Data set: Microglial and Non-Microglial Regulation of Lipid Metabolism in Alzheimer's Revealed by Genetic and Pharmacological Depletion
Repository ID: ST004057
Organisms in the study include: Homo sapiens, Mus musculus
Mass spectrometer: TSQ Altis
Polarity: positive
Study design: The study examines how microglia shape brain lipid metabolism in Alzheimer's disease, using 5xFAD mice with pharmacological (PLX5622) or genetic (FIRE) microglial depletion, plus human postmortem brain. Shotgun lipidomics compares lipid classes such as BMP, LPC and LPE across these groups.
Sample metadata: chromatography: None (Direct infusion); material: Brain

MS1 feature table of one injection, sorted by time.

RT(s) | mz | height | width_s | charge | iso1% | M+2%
310 | 922.1 | 2.3e5 | 6 | - | - | -
311 | 845.2 | 3.6e5 | 6 | - | - | -
311 | 900.3 | 3.3e5 | 20 | - | - | -
311 | 918.5 | 3.1e5 | 27 | - | - | -
311 | 958.4 | 3.1e5 | 17 | - | - | -
311 | 702.1 | 3.0e5 | 7 | - | - | -
311 | 916.2 | 3.0e5 | 12 | - | - | -
311 | 618.2 | 2.8e5 | 3 | - | - | -
311 | 709.9 | 2.7e5 | 6 | - | - | -
311 | 905.1 | 2.7e5 | 259 | - | - | -
311 | 988.0 | 2.4e5 | 14 | - | - | -
311 | 925.2 | 2.4e5 | 17 | - | - | -
311 | 990.0 | 2.4e5 | 6 | - | - | -
312 | 647.7 | 4.0e5 | 17 | - | - | -
312 | 890.8 | 3.7e5 | 8 | - | - | -
312 | 917.5 | 3.0e5 | 25 | - | - | -
312 | 992.8 | 2.9e5 | 6 | - | - | -
312 | 960.4 | 2.8e5 | 3 | - | - | -
312 | 994.4 | 2.8e5 | 20 | - | - | -
312 | 864.1 | 2.7e5 | 9 | - | - | -
313 | 603.7 | 3.8e5 | 51 | - | - | -
313 | 616.4 | 3.3e5 | 8 | - | - | -
314 | 881.7 | 3.9e5 | 276 | - | - | -
314 | 981.0 | 3.6e5 | 9 | - | - | -
314 | 642.4 | 3.5e5 | 17 | - | - | -
314 | 954.4 | 3.1e5 | 23 | - | - | -
314 | 617.6 | 2.9e5 | 8 | - | - | -
315 | 674.6 | 3.7e5 | 26 | - | - | -
315 | 718.1 | 3.7e5 | 37 | - | - | -
315 | 625.3 | 3.5e5 | 6 | - | - | -
315 | 631.9 | 3.4e5 | 6 | - | - | -
315 | 619.4 | 3.4e5 | 6 | - | - | -
315 | 878.0 | 3.0e5 | 17 | - | - | -
315 | 823.0 | 3.0e5 | 6 | - | - | -
315 | 810.0 | 2.2e5 | 7 | - | - | -
315 | 870.5 | 3.8e5 | 272 | - | - | -
315 | 996.0 | 3.0e5 | 6 | - | - | -
315 | 613.1 | 3.0e5 | 6 | - | - | -
315 | 714.6 | 2.8e5 | 9 | - | - | -
315 | 906.2 | 2.6e5 | 22 | - | - | -
